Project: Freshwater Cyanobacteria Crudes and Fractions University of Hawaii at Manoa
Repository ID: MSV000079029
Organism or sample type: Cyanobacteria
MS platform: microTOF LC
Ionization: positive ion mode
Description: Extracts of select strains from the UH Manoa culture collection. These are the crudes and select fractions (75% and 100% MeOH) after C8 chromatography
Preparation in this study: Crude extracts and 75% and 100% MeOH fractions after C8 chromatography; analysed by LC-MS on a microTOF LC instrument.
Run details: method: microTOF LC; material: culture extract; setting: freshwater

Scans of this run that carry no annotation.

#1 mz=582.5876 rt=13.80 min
538.5332  15, 537.5272  33, 449.3475  5, 310.3109  4, 300.3083  7
299.3020  22, 283.2813  17, 282.2762  100, 281.2900  26

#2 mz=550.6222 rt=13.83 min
550.6244  100, 548.8351  2, 548.4528  3, 547.9224  2, 547.3619  3
547.3099  2, 547.2645  4, 546.4015  2, 544.3918  3, 530.7062  2
527.2023  3, 521.3640  2, 513.3748  3, 503.4430  3, 481.4476  2
481.0560  2, 470.4612  5, 444.2082  4, 433.3260  2, 427.3094  3
404.4066  3, 403.2154  3, 401.2976  3, 356.2578  4, 353.1963  2
349.2301  2, 343.1221  3, 335.1163  2, 298.3409  5, 297.3397  3
296.3234  5, 290.9007  5, 277.0869  2, 259.1056  2, 207.1170  2
200.1042  3

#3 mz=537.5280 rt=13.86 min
537.5359  12, 535.6007  13, 535.4487  20, 535.3151  16, 534.6049  10
534.4754  7, 518.4279  8, 499.3464  7, 497.1552  9, 494.4583  10
493.8348  10, 493.4446  7, 485.3578  8, 472.3435  8, 457.2814  7
448.4234  6, 424.8751  6, 389.4089  9, 342.1191  10, 341.1059  7
328.2205  6, 327.3319  7, 311.3056  6, 309.3072  9, 301.1219  9
300.3205  7, 299.3060  35, 284.2204  7, 283.2731  34, 282.2783  100
281.2929  18, 280.1406  7, 257.0983  8, 253.2087  6, 250.1546  8
241.2916  9

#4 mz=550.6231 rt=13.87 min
550.6232  100, 548.9376  3, 548.4773  6, 548.3143  4, 547.4398  3
547.2900  6, 543.9308  5, 515.4713  4, 510.3750  3, 509.3818  4
508.8065  3, 507.4378  7, 507.1255  5, 506.5372  3, 505.4725  4
499.3607  3, 490.4413  4, 489.3914  4, 448.4639  3, 445.2299  3
441.2924  4, 382.1347  4, 357.1969  3, 350.2673  4, 347.2910  3
346.2465  5, 335.2213  3, 335.1396  3, 333.0307  4, 298.3549  4
288.0050  3, 282.2143  4, 281.9787  3, 245.1089  6, 242.1142  4
241.1530  5

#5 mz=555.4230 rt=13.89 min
555.4216  100, 553.6190  4, 553.4909  3, 553.3994  7, 552.6284  6
552.4779  3, 551.6142  2, 551.4695  4, 540.4427  4, 527.3987  3
514.4008  2, 513.3784  2, 511.4473  3, 499.3663  2, 498.9049  3
497.3915  2, 492.3626  2, 487.3576  7, 485.3553  6, 480.1756  4
472.3297  2, 471.3237  4, 438.3698  2, 352.1070  2, 346.2109  2
329.1566  4, 315.1418  5, 303.2029  5, 301.1994  2, 282.2250  3
278.1596  2, 277.1187  2, 263.1125  2, 247.1188  3, 234.1270  3
233.1040  2

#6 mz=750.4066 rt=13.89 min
748.5721  5, 748.0087  6, 747.7831  4, 713.3773  5, 712.3703  18
711.3766  63, 710.3758  56, 709.3766  100, 706.4897  5, 694.3463  8
693.3481  12, 576.4911  6, 404.3512  7

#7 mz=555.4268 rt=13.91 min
555.4254  100, 553.4434  2, 552.6204  5, 552.4911  2, 552.3388  4
552.1084  2, 551.6328  3, 527.3958  3, 513.3694  6, 512.4797  2
509.4969  2, 500.3736  2, 499.3686  4, 486.3414  3, 485.3368  8
474.3460  2, 473.3633  2, 471.4157  3, 447.3441  2, 427.7180  2
416.4164  2, 385.1807  2, 349.2063  2, 327.2050  2, 319.2223  2
312.3078  2, 304.1887  2, 284.2741  3, 283.9625  2, 282.2785  2
276.1115  2, 264.1268  3, 261.1048  4, 247.1249  2, 245.0990  2
187.0944  3

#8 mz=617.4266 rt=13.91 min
617.4238  100, 615.5558  6, 615.4884  7, 615.4466  6, 614.9249  3
614.5254  5, 602.3926  3, 582.4417  8, 581.4488  11, 575.3853  3
574.3613  3, 554.4025  3, 553.4123  3, 548.4896  2, 540.0093  2
531.1175  4, 525.3597  3, 513.3604  3, 498.4921  2, 486.3171  5
429.8167  3, 407.2318  3, 391.3233  3, 389.2202  3, 360.1910  3
352.3821  3, 338.3331  4, 331.9381  3, 301.1668  4, 299.0459  3
283.2433  3, 276.1433  2, 259.1364  2, 202.9638  4, 184.1069  2
165.9475  3

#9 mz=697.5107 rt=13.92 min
697.5094  100, 695.8345  23, 695.5137  42, 694.4555  23, 679.4606  22
676.6110  30, 583.3909  24, 554.8774  27, 554.3613  59, 526.3496  46
516.3453  22, 505.3370  23, 497.3399  34, 496.8248  27, 496.3195  76
467.3104  45, 466.2949  33, 458.3044  26, 447.2845  45, 439.2779  22
438.7798  37, 438.2841  94, 437.7827  24, 437.2715  41, 429.2751  31
409.7800  40, 409.2649  56, 390.2626  23, 389.2414  48, 380.2456  55
371.2415  28, 351.7123  46, 351.2241  40, 323.2733  28, 308.1871  22
302.1959  37

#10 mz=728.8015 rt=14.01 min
726.4907  44, 726.1538  85, 726.0073  19, 725.8123  76, 725.4824  78
725.2837  18, 725.1658  33, 724.9675  16, 724.8194  19, 715.3026  14
714.9275  12, 713.9563  17, 713.1256  19, 707.4965  18, 707.1480  43
706.8265  30, 706.4740  100, 706.1390  62, 701.4415  13, 686.4412  28
674.5234  17, 647.4830  12, 631.4763  17, 629.4877  27, 610.4141  13
526.8511  16, 511.3259  17, 453.2961  17, 438.2630  12, 429.1826  16
364.1944  12, 330.8705  14

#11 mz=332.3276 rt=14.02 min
332.3249  100, 329.0294  4, 315.2436  4, 305.1619  8, 301.1219  12
290.1510  9, 289.1637  10, 275.1378  9, 274.1343  7, 256.9757  8
255.8732  9, 254.8648  15, 241.2757  19, 240.2673  27, 236.8759  5
218.8658  17, 178.9198  7, 169.8793  9

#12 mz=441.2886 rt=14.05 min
441.2921  100, 439.4115  8, 439.2511  11, 431.4438  8, 403.1514  9
400.8891  8, 388.3279  14, 387.2985  11, 367.7920  7, 364.1093  5
360.6751  5, 357.2692  9, 349.1110  13, 341.3178  11, 338.0869  8
324.3631  17, 323.0786  17, 319.2288  13, 316.2631  6, 315.1497  11
277.0126  16, 276.1816  14, 266.1404  16, 261.2031  8, 244.9393  11
242.9381  8, 233.2208  16, 232.1123  11, 220.1124  11, 214.9415  12
180.9034  22

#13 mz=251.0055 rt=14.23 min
251.0061  58, 239.7790  4, 238.9900  16, 237.9794  37, 236.9838  5
235.9884  100, 234.9373  8, 216.0457  14, 215.0444  14, 208.9743  19
203.9367  9, 185.9365  19, 177.9065  14, 176.0747  5

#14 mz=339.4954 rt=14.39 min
337.1651  29, 323.3765  20, 317.1933  27, 313.9292  42, 312.9277  52
308.9037  21, 299.9064  22, 297.8972  21, 296.9100  32, 295.9134  100
295.1903  22, 294.9115  58, 293.9857  43, 292.9797  19, 291.2270  22
289.1637  31, 284.3494  23, 279.0002  25, 278.9070  31, 278.3297  19
277.9017  44, 276.9106  73, 274.9476  24, 271.9118  21, 266.8897  20
258.9375  29, 258.1010  18, 240.9888  38, 230.8515  24, 222.9775  24
216.9837  20, 202.8933  25, 199.9780  26, 180.9635  21, 169.0660  18
168.0563  20
